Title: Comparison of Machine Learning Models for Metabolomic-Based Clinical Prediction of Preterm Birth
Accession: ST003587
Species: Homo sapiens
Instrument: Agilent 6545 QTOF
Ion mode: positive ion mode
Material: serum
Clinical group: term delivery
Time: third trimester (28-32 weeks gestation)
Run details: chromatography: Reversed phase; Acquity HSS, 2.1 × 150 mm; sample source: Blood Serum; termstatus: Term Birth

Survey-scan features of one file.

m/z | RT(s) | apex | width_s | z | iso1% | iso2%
344.157 | 222 | 5.6e2 | 3 | - | - | -
91.006 | 222 | 3.5e2 | 6 | - | - | -
287.161 | 222 | 3.1e2 | 2 | - | - | -
300.201 | 222 | 8.2e2 | 3 | - | - | -
283.174 | 222 | 4.4e2 | 3 | - | - | -
161.064 | 222 | 4.2e2 | 3 | - | - | -
200.164 | 223 | 1.1e3 | 4 | - | - | -
163.073 | 223 | 1.0e3 | 3 | - | - | -
131.049 | 223 | 8.9e2 | 2 | - | - | -
102.091 | 223 | 7.1e2 | 4 | - | - | -
169.086 | 223 | 5.3e2 | 4 | - | - | -
130.030 | 223 | 4.6e2 | 2 | - | - | -
81.017 | 223 | 4.3e2 | 4 | - | - | -
99.986 | 223 | 3.6e2 | 14 | - | - | -
225.044 | 224 | 8.1e2 | 3 | - | - | -
249.070 | 224 | 3.8e2 | 5 | - | - | -
243.054 | 224 | 3.3e2 | 2 | - | - | -
335.157 | 224 | 2.7e2 | 2 | - | - | -
272.119 | 224 | 2.8e2 | 2 | - | - | -
249.157 | 225 | 6.1e2 | 3 | - | - | -
589.318 | 225 | 5.1e2 | 19 | - | - | -
115.960 | 225 | 4.0e2 | 9 | - | - | -
225.074 | 225 | 3.5e2 | 3 | - | - | -
166.084 | 225 | 3.4e2 | 3 | - | - | -
330.178 | 226 | 6.9e2 | 3 | - | - | -
365.178 | 226 | 2.5e2 | 2 | - | - | -
319.135 | 226 | 9.9e2 | 4 | - | - | -
245.099 | 226 | 7.0e2 | 2 | - | - | -
140.106 | 226 | 5.4e2 | 3 | - | - | -
343.030 | 226 | 5.1e2 | 3 | - | - | -
239.138 | 226 | 4.4e2 | 2 | - | - | -
130.966 | 226 | 3.1e2 | 3 | - | - | -
184.004 | 226 | 3.0e2 | 2 | - | - | -
185.079 | 227 | 5.9e2 | 4 | - | - | -
215.150 | 227 | 5.8e2 | 3 | - | - | -
101.001 | 227 | 3.7e2 | 15 | - | - | -
190.084 | 227 | 9.7e2 | 3 | - | - | -
220.934 | 227 | 3.4e2 | 2 | - | - | -
168.101 | 227 | 2.8e2 | 2 | - | - | -
388.183 | 228 | 4.3e2 | 4 | - | - | -
193.084 | 228 | 3.8e2 | 5 | - | - | -
171.113 | 228 | 4.2e2 | 3 | - | - | -
144.102 | 228 | 3.5e2 | 2 | - | - | -
221.078 | 228 | 1.1e3 | 4 | - | - | -
178.084 | 228 | 7.7e2 | 4 | - | - | -
158.154 | 229 | 5.2e2 | 3 | - | - | -
87.924 | 229 | 3.4e2 | 5 | - | - | -
229.104 | 229 | 8.2e2 | 5 | - | - | -
102.092 | 229 | 7.0e2 | 3 | - | - | -
174.058 | 229 | 3.3e2 | 2 | - | - | -
545.293 | 229 | 6.1e2 | 9 | - | - | -
205.084 | 229 | 4.6e2 | 4 | - | - | -
66.004 | 230 | 3.7e2 | 7 | - | - | -
430.230 | 230 | 1.0e3 | 13 | 1 | 30 | -
197.078 | 230 | 8.0e2 | 8 | - | - | -
160.052 | 230 | 3.2e2 | 3 | - | - | -
169.133 | 230 | 2.9e2 | 2 | - | - | -
243.120 | 230 | 9.4e2 | 4 | - | - | -
182.035 | 230 | 5.0e2 | 2 | - | - | -
130.966 | 230 | 2.9e2 | 3 | - | - | -
188.070 | 231 | 1.0e3 | 3 | - | - | -
246.170 | 231 | 9.0e2 | 3 | - | - | -
528.286 | 231 | 8.1e2 | 13 | - | - | -
483.256 | 231 | 5.2e2 | 17 | - | - | -
361.172 | 231 | 3.6e2 | 2 | - | - | -
225.074 | 231 | 5.2e2 | 4 | - | - | -
215.089 | 232 | 5.4e2 | 4 | - | - | -
69.495 | 232 | 4.0e2 | 20 | - | - | -
505.300 | 232 | 3.8e2 | 10 | - | - | -
134.118 | 232 | 2.9e2 | 5 | - | - | -
220.935 | 232 | 2.6e2 | 4 | - | - | -
253.155 | 233 | 7.5e2 | 4 | - | - | -
256.025 | 233 | 3.3e2 | 2 | - | - | -
99.986 | 233 | 2.9e2 | 6 | - | - | -
299.146 | 233 | 4.9e2 | 9 | - | - | -
224.163 | 233 | 4.6e2 | 3 | - | - | -
242.175 | 234 | 7.6e2 | 4 | - | - | -
250.084 | 234 | 6.7e2 | 6 | - | - | -
193.047 | 234 | 5.1e2 | 4 | - | - | -
171.064 | 234 | 4.1e2 | 2 | - | - | -
233.126 | 234 | 6.7e2 | 5 | - | - | -
87.924 | 234 | 3.0e2 | 3 | - | - | -
208.095 | 235 | 7.2e2 | 3 | - | - | -
125.060 | 235 | 6.2e2 | 3 | - | - | -
330.178 | 235 | 4.6e2 | 2 | - | - | -
142.976 | 235 | 8.9e2 | 246 | - | - | -
374.204 | 235 | 8.2e2 | 3 | - | - | -
171.113 | 236 | 9.1e2 | 3 | - | - | -
289.125 | 236 | 4.9e2 | 6 | - | - | -
213.073 | 236 | 4.0e2 | 2 | - | - | -
160.957 | 236 | 6.7e2 | 229 | - | - | -
144.102 | 236 | 4.5e2 | 2 | - | - | -
338.193 | 236 | 4.2e2 | 2 | - | - | -
239.126 | 237 | 1.1e3 | 4 | - | - | -
122.097 | 237 | 8.8e2 | 8 | - | - | -
194.117 | 237 | 6.7e2 | 5 | - | - | -
176.068 | 237 | 6.5e2 | 4 | - | - | -
327.201 | 237 | 4.6e2 | 2 | - | - | -
98.984 | 237 | 2.8e2 | 3 | - | - | -
256.116 | 237 | 3.4e2 | 2 | - | - | -
255.169 | 237 | 3.2e2 | 2 | - | - | -
303.131 | 237 | 2.6e2 | 2 | - | - | -
202.048 | 237 | 9.2e2 | 3 | - | - | -
178.084 | 237 | 4.7e2 | 4 | - | - | -
192.063 | 238 | 5.0e2 | 4 | - | - | -
260.139 | 238 | 4.6e2 | 4 | - | - | -
263.074 | 238 | 3.8e2 | 2 | - | - | -
185.078 | 238 | 2.9e2 | 3 | - | - | -
404.214 | 238 | 6.9e2 | 7 | - | - | -
183.100 | 238 | 4.0e2 | 4 | - | - | -
134.118 | 238 | 2.4e2 | 3 | - | - | -
478.251 | 239 | 4.6e2 | 7 | - | - | -
515.283 | 239 | 9.7e2 | 6 | - | - | -
144.081 | 239 | 6.8e2 | 4 | - | - | -
137.535 | 239 | 6.4e2 | 4 | - | - | -
183.063 | 239 | 3.6e2 | 2 | - | - | -
131.002 | 239 | 3.5e2 | 9 | - | - | -
158.048 | 240 | 1.0e3 | 3 | - | - | -
151.073 | 240 | 5.9e2 | 3 | - | - | -
386.204 | 240 | 5.0e2 | 16 | - | - | -
388.219 | 240 | 4.7e2 | 3 | - | - | -
271.115 | 240 | 3.2e2 | 5 | - | - | -
220.934 | 240 | 2.9e2 | 3 | - | - | -
183.080 | 240 | 3.0e2 | 4 | - | - | -
101.949 | 240 | 1.1e3 | 243 | - | - | -
657.364 | 240 | 2.8e2 | 3 | - | - | -
101.001 | 240 | 2.6e2 | 4 | - | - | -
112.956 | 240 | 2.5e2 | 3 | - | - | -
390.248 | 241 | 6.9e2 | 3 | - | - | -
179.068 | 241 | 6.1e2 | 3 | - | - | -
363.162 | 241 | 8.8e2 | 5 | - | - | -
255.120 | 241 | 6.6e2 | 8 | - | - | -
100.112 | 241 | 3.4e2 | 6 | - | - | -
189.997 | 242 | 5.6e2 | 4 | - | - | -
180.100 | 242 | 5.5e2 | 9 | - | - | -
700.387 | 242 | 3.5e2 | 12 | - | - | -
167.067 | 243 | 5.7e2 | 3 | - | - | -
91.006 | 243 | 3.0e2 | 2 | - | - | -
616.367 | 243 | 2.6e2 | 3 | - | - | -
639.354 | 243 | 9.2e2 | 11 | - | - | -
524.283 | 243 | 2.5e2 | 5 | - | - | -
220.934 | 243 | 2.7e2 | 2 | - | - | -
218.970 | 244 | 4.3e2 | 4 | - | - | -
656.361 | 244 | 6.4e2 | 12 | - | - | -
185.079 | 244 | 8.7e2 | 4 | - | - | -
541.298 | 244 | 8.5e2 | 18 | 1 | 38 | -
134.118 | 244 | 3.1e2 | 6 | - | - | -
100.076 | 245 | 7.9e2 | 8 | - | - | -
433.204 | 245 | 3.1e2 | 2 | - | - | -
275.080 | 245 | 3.5e2 | 5 | - | - | -
243.120 | 245 | 9.5e2 | 3 | - | - | -
69.494 | 245 | 3.5e2 | 6 | - | - | -
259.114 | 246 | 4.9e2 | 7 | - | - | -
594.324 | 246 | 3.8e2 | 13 | - | - | -
99.986 | 246 | 3.2e2 | 9 | - | - | -
227.088 | 246 | 4.2e2 | 7 | - | - | -
640.359 | 246 | 2.6e2 | 4 | - | - | -
317.206 | 247 | 9.5e2 | 3 | - | - | -
289.125 | 247 | 4.4e2 | 3 | - | - | -
91.006 | 247 | 3.3e2 | 4 | - | - | -
255.084 | 247 | 3.3e2 | 3 | - | - | -
441.246 | 248 | 3.3e2 | 5 | - | - | -
130.966 | 248 | 3.1e2 | 15 | - | - | -
202.084 | 248 | 7.5e2 | 4 | - | - | -
186.068 | 248 | 5.2e2 | 3 | - | - | -
195.098 | 248 | 1.1e3 | 5 | - | - | -
87.924 | 248 | 2.8e2 | 3 | - | - | -
163.073 | 249 | 5.2e2 | 3 | - | - | -
943.989 | 249 | 2.9e2 | 8 | - | - | -
371.226 | 249 | 3.5e2 | 2 | - | - | -
115.960 | 249 | 3.3e2 | 18 | - | - | -
220.935 | 249 | 2.8e2 | 2 | - | - | -
101.001 | 249 | 3.8e2 | 14 | - | - | -
201.110 | 249 | 3.4e2 | 2 | - | - | -
271.115 | 250 | 5.3e2 | 6 | - | - | -
67.996 | 250 | 2.9e2 | 4 | - | - | -
245.186 | 250 | 7.7e2 | 4 | - | - | -
309.081 | 250 | 4.1e2 | 1 | - | - | -
152.036 | 250 | 6.8e2 | 3 | - | - | -
767.429 | 251 | 5.6e2 | 14 | - | - | -
172.550 | 251 | 3.6e2 | 2 | - | - | -
160.133 | 251 | 5.9e2 | 3 | - | - | -
626.350 | 251 | 4.7e2 | 22 | - | - | -
213.073 | 251 | 3.8e2 | 4 | - | - | -
105.033 | 251 | 3.2e2 | 3 | - | - | -
449.243 | 251 | 2.4e2 | 3 | - | - | -
333.150 | 252 | 4.3e2 | 3 | - | - | -
213.012 | 252 | 7.4e2 | 4 | - | - | -
291.167 | 252 | 5.6e2 | 6 | - | - | -
278.099 | 252 | 3.8e2 | 5 | - | - | -
193.143 | 253 | 1.0e3 | 5 | - | - | -
197.115 | 253 | 4.3e2 | 4 | - | - | -
407.188 | 253 | 5.5e2 | 4 | - | - | -
87.924 | 253 | 3.0e2 | 7 | - | - | -
364.222 | 253 | 3.6e2 | 10 | - | - | -
540.270 | 253 | 2.6e2 | 3 | - | - | -
402.235 | 254 | 9.8e2 | 4 | - | - | -
362.240 | 254 | 4.6e2 | 3 | - | - | -
269.136 | 254 | 6.1e2 | 3 | - | - | -
91.006 | 254 | 3.3e2 | 2 | - | - | -
415.511 | 255 | 6.7e2 | 3 | 3 | 52 | -
614.781 | 255 | 5.4e2 | 3 | 2 | 73 | -
311.886 | 255 | 4.1e2 | 2 | - | - | -
705.391 | 255 | 3.1e2 | 6 | - | - | -
402.862 | 255 | 2.9e2 | 2 | - | - | -
943.988 | 255 | 2.7e2 | 3 | - | - | -
238.112 | 255 | 3.9e2 | 2 | - | - | -
353.489 | 255 | 3.3e2 | 2 | - | - | -
635.351 | 255 | 3.1e2 | 3 | - | - | -
229.104 | 255 | 8.3e2 | 9 | - | - | -
686.807 | 255 | 3.2e2 | 2 | - | - | -
134.118 | 255 | 3.1e2 | 11 | - | - | -
477.229 | 256 | 6.4e2 | 3 | - | - | -
463.529 | 256 | 5.6e2 | 3 | 3 | 64 | -
768.432 | 256 | 2.6e2 | 3 | - | - | -
203.139 | 256 | 6.7e2 | 4 | - | - | -
253.141 | 256 | 2.8e2 | 3 | - | - | -
303.156 | 256 | 8.5e2 | 3 | - | - | -
347.899 | 256 | 4.9e2 | 3 | - | - | -
504.777 | 256 | 3.7e2 | 4 | - | - | -
811.454 | 256 | 2.8e2 | 4 | - | - | -
223.144 | 257 | 8.9e2 | 4 | - | - | -
434.519 | 257 | 4.3e2 | 2 | - | - | -
652.366 | 257 | 8.6e2 | 17 | - | - | -
208.095 | 257 | 3.9e2 | 2 | - | - | -
515.282 | 257 | 3.6e2 | 5 | - | - | -
177.052 | 257 | 2.7e2 | 2 | - | - | -
208.130 | 257 | 3.4e2 | 2 | - | - | -
100.076 | 257 | 2.6e2 | 3 | - | - | -
191.068 | 258 | 7.9e2 | 3 | - | - | -
314.216 | 258 | 6.3e2 | 3 | - | - | -
273.130 | 258 | 3.6e2 | 2 | - | - | -
256.190 | 258 | 1.1e3 | 4 | - | - | -
194.116 | 258 | 7.5e2 | 3 | - | - | -
227.088 | 258 | 4.2e2 | 2 | - | - | -
238.180 | 259 | 9.0e2 | 4 | - | - | -
363.198 | 259 | 6.7e2 | 4 | - | - | -
67.996 | 259 | 3.3e2 | 6 | - | - | -
552.314 | 259 | 2.9e2 | 2 | - | - | -
267.120 | 259 | 5.6e2 | 30 | - | - | -
224.127 | 259 | 5.0e2 | 7 | - | - | -
156.102 | 260 | 5.0e2 | 3 | - | - | -
275.137 | 260 | 2.8e2 | 3 | - | - | -
456.249 | 260 | 3.1e2 | 4 | - | - | -
861.489 | 260 | 7.7e2 | 9 | - | - | -
763.434 | 260 | 6.8e2 | 16 | - | - | -
386.204 | 260 | 5.5e2 | 3 | - | - | -
176.065 | 260 | 5.3e2 | 3 | - | - | -
653.366 | 260 | 3.6e2 | 11 | - | - | -
283.114 | 260 | 3.0e2 | 4 | - | - | -
501.872 | 261 | 7.4e2 | 3 | 3 | 70 | -
196.050 | 261 | 7.0e2 | 3 | - | - | -
251.125 | 261 | 6.8e2 | 4 | - | - | -
225.110 | 261 | 4.9e2 | 8 | - | - | -
878.496 | 261 | 4.2e2 | 7 | - | - | -
744.320 | 261 | 5.4e2 | 3 | 2 | 69 | -
489.223 | 261 | 4.3e2 | 3 | 3 | 80 | -
214.104 | 261 | 3.2e2 | 2 | - | - | -
441.738 | 261 | 8.1e2 | 10 | - | - | -
114.091 | 261 | 4.5e2 | 3 | - | - | -
400.219 | 261 | 4.3e2 | 14 | - | - | -
737.418 | 261 | 3.9e2 | 10 | - | - | -
197.079 | 261 | 3.6e2 | 5 | - | - | -
376.656 | 262 | 5.7e2 | 3 | - | - | -
376.906 | 262 | 4.2e2 | 2 | - | - | -
199.094 | 262 | 3.8e2 | 2 | - | - | -
139.076 | 262 | 6.9e2 | 6 | - | - | -
247.142 | 262 | 5.6e2 | 3 | - | - | -
764.435 | 262 | 3.4e2 | 5 | - | - | -
303.141 | 262 | 5.1e2 | 8 | - | - | -
86.517 | 262 | 4.5e2 | 11 | - | - | -
442.240 | 262 | 4.4e2 | 12 | - | - | -
450.744 | 263 | 3.7e2 | 9 | - | - | -
560.809 | 263 | 3.0e2 | 4 | - | - | -
253.105 | 263 | 1.1e3 | 7 | - | - | -
227.088 | 263 | 3.7e2 | 3 | - | - | -
248.126 | 263 | 4.4e2 | 2 | - | - | -
238.100 | 263 | 4.2e2 | 3 | - | - | -
506.779 | 263 | 4.1e2 | 12 | - | - | -
100.112 | 263 | 3.5e2 | 3 | - | - | -
303.167 | 263 | 3.5e2 | 11 | - | - | -
239.089 | 264 | 6.2e2 | 7 | - | - | -
161.058 | 264 | 4.5e2 | 2 | - | - | -
451.214 | 264 | 4.1e2 | 3 | - | - | -
223.094 | 265 | 8.6e2 | 8 | - | - | -
521.256 | 265 | 7.6e2 | 4 | - | - | -
501.294 | 265 | 4.2e2 | 7 | - | - | -
173.107 | 265 | 3.1e2 | 3 | - | - | -
528.290 | 265 | 4.5e2 | 12 | - | - | -
402.235 | 266 | 1.1e3 | 7 | 1 | 24 | -
257.136 | 266 | 4.4e2 | 4 | - | - | -
448.745 | 266 | 4.3e2 | 5 | - | - | -
87.925 | 266 | 2.8e2 | 5 | - | - | -
192.100 | 266 | 4.9e2 | 3 | - | - | -
420.733 | 266 | 4.5e2 | 12 | - | - | -
169.120 | 266 | 3.0e2 | 2 | - | - | -
486.282 | 266 | 2.8e2 | 3 | - | - | -
971.554 | 267 | 4.8e2 | 14 | - | - | -
506.277 | 267 | 7.6e2 | 12 | - | - | -
749.380 | 267 | 4.4e2 | 3 | - | - | -
248.126 | 267 | 5.8e2 | 4 | - | - | -
191.068 | 267 | 5.6e2 | 4 | - | - | -
498.276 | 267 | 3.9e2 | 14 | - | - | -
475.290 | 267 | 3.2e2 | 9 | - | - | -
514.305 | 268 | 3.3e2 | 7 | - | - | -
283.114 | 268 | 3.1e2 | 4 | - | - | -
144.984 | 268 | 3.0e2 | 4 | - | - | -
476.304 | 268 | 9.8e2 | 3 | - | - | -
455.261 | 268 | 8.2e2 | 6 | - | - | -
269.137 | 268 | 3.1e2 | 4 | - | - | -
134.118 | 268 | 3.0e2 | 9 | - | - | -
477.306 | 268 | 8.0e2 | 8 | - | - | -
285.130 | 268 | 4.6e2 | 3 | - | - | -
257.099 | 268 | 3.5e2 | 4 | - | - | -
943.988 | 268 | 3.0e2 | 9 | - | - | -
258.131 | 269 | 5.3e2 | 8 | - | - | -
69.495 | 269 | 3.7e2 | 17 | - | - | -
764.435 | 269 | 2.9e2 | 4 | - | - | -
255.120 | 269 | 5.4e2 | 10 | - | - | -
407.223 | 269 | 4.4e2 | 3 | - | - | -
561.811 | 269 | 6.3e2 | 12 | - | - | -
240.180 | 270 | 4.3e2 | 3 | - | - | -
185.128 | 270 | 4.3e2 | 2 | - | - | -
329.156 | 270 | 3.9e2 | 11 | - | - | -
341.216 | 270 | 3.7e2 | 1 | - | - | -
106.004 | 270 | 3.3e2 | 13 | - | - | -
241.104 | 270 | 1.1e3 | 4 | - | - | -
553.810 | 270 | 5.2e2 | 13 | - | - | -
100.112 | 270 | 3.0e2 | 5 | - | - | -
220.934 | 270 | 2.3e2 | 3 | - | - | -
174.128 | 271 | 9.3e2 | 9 | - | - | -
562.313 | 271 | 4.9e2 | 14 | - | - | -
91.006 | 271 | 2.9e2 | 4 | - | - | -
818.476 | 272 | 6.9e2 | 8 | 1 | 50 | -
504.280 | 272 | 4.9e2 | 13 | 2 | 69 | -
197.115 | 272 | 5.0e2 | 4 | - | - | -
530.824 | 272 | 3.2e2 | 7 | - | - | -
583.824 | 272 | 4.5e2 | 13 | 2 | 74 | -
229.106 | 272 | 4.2e2 | 5 | - | - | -
513.302 | 273 | 1.1e3 | 11 | - | - | -
192.099 | 273 | 7.5e2 | 3 | - | - | -
566.329 | 273 | 7.2e2 | 10 | 1 | 54 | -
565.282 | 273 | 1.0e3 | 3 | - | - | -
617.345 | 274 | 6.5e2 | 12 | - | - | -
210.110 | 274 | 6.2e2 | 4 | - | - | -
476.769 | 274 | 4.5e2 | 13 | - | - | -
639.861 | 274 | 3.1e2 | 8 | - | - | -
248.126 | 274 | 7.1e2 | 3 | - | - | -
560.317 | 274 | 4.1e2 | 11 | - | - | -
69.495 | 274 | 3.7e2 | 9 | - | - | -
386.204 | 274 | 6.2e2 | 6 | - | - | -
253.141 | 274 | 3.0e2 | 4 | - | - | -
588.373 | 275 | 5.7e2 | 5 | - | - | -
617.847 | 275 | 5.2e2 | 13 | - | - | -
511.288 | 275 | 3.6e2 | 14 | - | - | -
476.267 | 275 | 6.5e2 | 13 | - | - | -
86.517 | 275 | 3.5e2 | 2 | - | - | -
294.691 | 275 | 3.4e2 | 3 | - | - | -
358.209 | 275 | 6.1e2 | 4 | - | - | -
586.357 | 275 | 4.0e2 | 5 | - | - | -
295.114 | 275 | 3.7e2 | 7 | - | - | -
608.842 | 276 | 9.3e2 | 10 | 2 | 57 | -
212.071 | 276 | 4.9e2 | 3 | - | - | -
520.332 | 277 | 8.0e2 | 3 | - | - | -
427.741 | 277 | 5.8e2 | 16 | - | - | -
199.131 | 277 | 5.3e2 | 4 | - | - | -
639.358 | 277 | 4.5e2 | 15 | - | - | -
402.235 | 277 | 5.7e2 | 3 | - | - | -
559.814 | 277 | 5.3e2 | 18 | - | - | -
347.166 | 277 | 5.3e2 | 5 | - | - | -
695.394 | 277 | 3.7e2 | 9 | - | - | -
209.078 | 278 | 7.6e2 | 5 | - | - | -
193.083 | 278 | 4.9e2 | 3 | - | - | -
117.549 | 278 | 4.7e2 | 2 | - | - | -
150.089 | 278 | 3.0e2 | 1 | - | - | -
106.004 | 278 | 2.9e2 | 6 | - | - | -
100.076 | 278 | 2.8e2 | 3 | - | - | -
211.143 | 278 | 7.5e2 | 3 | - | - | -
239.088 | 278 | 5.6e2 | 5 | - | - | -
128.106 | 278 | 4.8e2 | 3 | - | - | -
193.997 | 278 | 3.2e2 | 6 | - | - | -
91.006 | 278 | 3.1e2 | 2 | - | - | -
225.073 | 278 | 6.6e2 | 2 | - | - | -
673.381 | 278 | 4.2e2 | 12 | - | - | -
67.996 | 278 | 4.1e2 | 26 | - | - | -
531.801 | 278 | 7.1e2 | 13 | - | - | -
615.347 | 278 | 4.7e2 | 20 | - | - | -
475.323 | 279 | 4.4e2 | 2 | - | - | -
134.118 | 279 | 2.8e2 | 3 | - | - | -
616.345 | 279 | 3.5e2 | 3 | - | - | -
221.078 | 279 | 3.5e2 | 2 | - | - | -
672.879 | 279 | 6.8e2 | 10 | - | - | -
719.408 | 280 | 1.0e3 | 12 | 2 | 86 | -
929.543 | 280 | 4.8e2 | 10 | - | - | -
609.308 | 280 | 9.4e2 | 3 | 1 | 25 | -
183.063 | 280 | 6.6e2 | 4 | - | - | -
385.242 | 280 | 2.5e2 | 2 | - | - | -
532.303 | 281 | 5.1e2 | 12 | - | - | -
265.104 | 281 | 4.8e2 | 14 | - | - | -
350.225 | 281 | 4.2e2 | 7 | - | - | -
